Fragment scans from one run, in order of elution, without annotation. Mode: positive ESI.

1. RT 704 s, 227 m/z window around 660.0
Mass = 55.055; 83.093; 100.079; 100.116; 101.118; 110.060; 111.044; 112.076; 126.091; 127.087; 128.071; 139.087; 140.071; 182.154; 183.158; 209.165; 210.149; 211.153; 226.192
Height = 12; 15; 5; 100; 7; 4; 12; 3; 3; 3; 12; 8; 6; 49; 6; 21; 33; 4; 6

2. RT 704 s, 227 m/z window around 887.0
Mass = 73.029; 80.955; 81.077; 83.093; 87.050; 89.066; 91.060; 93.074; 95.054; 95.090; 96.925; 97.068; 99.048; 100.116; 105.071; 107.087; 109.065; 109.101; 111.044; 111.081; 112.896; 114.893; 119.086; 121.101; 123.081; 128.954; 133.086; 149.060; 164.921; 180.895; 182.154; 182.191; 209.165; 210.149; 679.513; 800.503
Height = 21; 17; 28; 17; 49; 81; 40; 26; 18; 30; 29; 27; 21; 56; 17; 23; 21; 17; 24; 18; 42; 17; 18; 22; 21; 45; 22; 22; 88; 26; 17; 47; 69; 100; 42; 29

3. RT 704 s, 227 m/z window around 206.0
Mass = 51.023; 53.039; 55.018; 55.055; 57.070; 59.049; 59.061; 65.039; 67.054; 69.070; 71.049; 77.041; 79.059; 81.077; 83.057; 83.093; 91.060; 93.074; 95.054; 95.090; 100.116; 101.118; 105.046; 105.071; 107.087; 109.101; 115.054; 119.086; 121.101; 123.081; 128.062; 133.101; 159.117; 182.191; 184.170; 197.108
Height = 5; 7; 4; 28; 6; 5; 8; 10; 11; 7; 6; 6; 12; 12; 4; 17; 21; 8; 14; 11; 100; 7; 4; 9; 8; 7; 9; 6; 6; 5; 6; 4; 5; 5; 7; 5

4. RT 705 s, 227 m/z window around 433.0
Mass = 55.055; 56.058; 57.070; 59.061; 67.054; 69.070; 79.059; 81.077; 82.073; 83.057; 83.093; 91.060; 93.074; 98.100; 100.079; 100.116; 101.118; 105.071; 110.060; 111.044; 126.091; 128.071; 182.154; 209.165; 210.149; 213.178; 227.176; 228.160; 242.175; 337.212; 343.307; 369.239; 373.285; 391.296; 392.299; 413.278
Height = 100; 5; 5; 7; 7; 3; 8; 9; 11; 11; 27; 10; 5; 5; 11; 84; 4; 5; 6; 14; 3; 4; 17; 6; 23; 7; 11; 5; 5; 5; 11; 5; 13; 22; 5; 5

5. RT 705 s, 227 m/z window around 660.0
Mass = 55.055; 83.093; 100.079; 100.116; 101.118; 110.060; 111.044; 112.076; 127.087; 128.071; 139.087; 140.071; 182.154; 183.158; 209.165; 210.149; 211.153; 226.192
Height = 11; 15; 6; 100; 7; 4; 12; 4; 3; 13; 7; 6; 50; 6; 21; 33; 4; 5

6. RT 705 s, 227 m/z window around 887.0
Mass = 73.029; 80.955; 81.077; 85.072; 87.050; 89.066; 91.060; 93.074; 95.054; 95.090; 96.925; 97.068; 99.048; 100.116; 101.062; 107.087; 109.065; 109.101; 111.044; 112.896; 114.893; 119.086; 121.101; 123.081; 128.954; 133.086; 142.939; 144.928; 149.060; 164.921; 180.895; 182.191; 209.165; 210.149; 679.513; 800.503
Height = 24; 18; 26; 17; 49; 76; 40; 23; 21; 31; 27; 22; 22; 57; 18; 23; 21; 22; 26; 43; 19; 20; 20; 24; 52; 23; 17; 18; 21; 90; 26; 50; 62; 100; 41; 22

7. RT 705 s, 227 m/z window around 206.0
Mass = 51.023; 53.039; 55.018; 55.055; 57.070; 59.049; 59.061; 65.039; 67.054; 69.070; 71.049; 77.041; 79.059; 81.077; 83.093; 91.060; 93.074; 95.054; 95.090; 100.116; 101.118; 105.046; 105.071; 107.087; 109.065; 109.101; 115.054; 119.086; 121.101; 123.081; 128.062; 133.101; 159.117; 182.191; 184.170; 197.107
Height = 5; 7; 4; 28; 5; 4; 7; 11; 12; 7; 6; 6; 12; 12; 15; 21; 7; 14; 10; 100; 7; 4; 9; 8; 4; 6; 8; 6; 6; 4; 7; 5; 5; 4; 6; 4

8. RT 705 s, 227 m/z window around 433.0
Mass = 55.055; 56.058; 57.070; 59.061; 67.054; 69.070; 79.059; 81.077; 82.073; 83.057; 83.093; 91.059; 93.074; 95.054; 98.100; 100.079; 100.116; 101.118; 105.071; 110.060; 111.044; 128.071; 182.154; 209.165; 210.149; 213.178; 227.176; 228.160; 242.175; 337.212; 343.307; 369.239; 373.285; 391.296; 392.299; 413.278
Height = 100; 5; 6; 6; 8; 4; 8; 7; 12; 12; 29; 10; 4; 3; 5; 11; 85; 6; 4; 5; 15; 3; 18; 4; 21; 6; 10; 4; 6; 4; 9; 4; 9; 15; 4; 3

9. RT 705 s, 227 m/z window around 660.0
Mass = 55.055; 83.093; 100.079; 100.116; 101.118; 110.060; 111.044; 112.076; 127.087; 128.071; 139.087; 140.071; 182.154; 183.158; 209.165; 210.149; 211.153; 226.192
Height = 11; 15; 6; 100; 6; 4; 13; 3; 3; 12; 8; 6; 51; 6; 21; 34; 5; 6

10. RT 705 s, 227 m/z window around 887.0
Mass = 73.029; 80.955; 81.077; 83.093; 87.050; 89.066; 91.060; 93.074; 95.054; 95.090; 96.925; 97.068; 99.048; 100.116; 101.062; 107.087; 109.065; 109.101; 111.044; 112.896; 113.060; 119.086; 121.101; 123.081; 128.954; 133.086; 133.101; 142.939; 144.928; 149.060; 164.921; 180.895; 182.191; 209.165; 210.149; 679.513
Height = 27; 21; 32; 20; 53; 79; 42; 27; 22; 34; 32; 25; 20; 62; 19; 24; 23; 22; 25; 49; 19; 23; 23; 25; 50; 24; 22; 20; 22; 23; 95; 25; 49; 71; 100; 37

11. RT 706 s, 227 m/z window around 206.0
Mass = 51.023; 53.039; 55.018; 55.055; 57.070; 59.049; 59.061; 65.039; 67.054; 69.070; 71.049; 77.041; 79.059; 81.077; 83.093; 85.072; 91.060; 93.074; 95.054; 95.090; 100.116; 101.118; 105.046; 105.071; 107.087; 109.101; 115.054; 119.086; 121.101; 123.081; 128.062; 131.086; 133.101; 159.117; 182.191; 197.107
Height = 5; 7; 4; 27; 5; 4; 7; 10; 12; 7; 5; 5; 12; 12; 15; 4; 21; 8; 14; 10; 100; 7; 4; 9; 7; 7; 9; 5; 6; 5; 6; 4; 4; 6; 5; 5

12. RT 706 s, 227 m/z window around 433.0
Mass = 55.055; 56.058; 57.070; 59.061; 67.054; 69.070; 79.059; 81.077; 82.073; 83.057; 83.093; 91.060; 93.074; 95.054; 98.100; 100.079; 100.116; 101.118; 105.071; 110.060; 111.044; 128.071; 163.644; 182.154; 209.165; 210.149; 213.178; 227.176; 228.160; 242.175; 337.213; 343.307; 369.239; 373.286; 391.296; 423.247
Height = 100; 5; 5; 6; 7; 4; 7; 7; 13; 11; 29; 8; 5; 4; 6; 11; 88; 6; 5; 5; 13; 4; 3; 19; 4; 22; 5; 9; 4; 5; 4; 9; 5; 7; 11; 3

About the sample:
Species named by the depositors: Air samples (PM2.5)
Mass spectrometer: Q Exactive HF-X
Preparation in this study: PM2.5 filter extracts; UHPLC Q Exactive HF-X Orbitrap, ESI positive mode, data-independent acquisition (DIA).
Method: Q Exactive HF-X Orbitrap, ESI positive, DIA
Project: MCOH LC-Orbitrap HRMS ESI+ POC Dataset
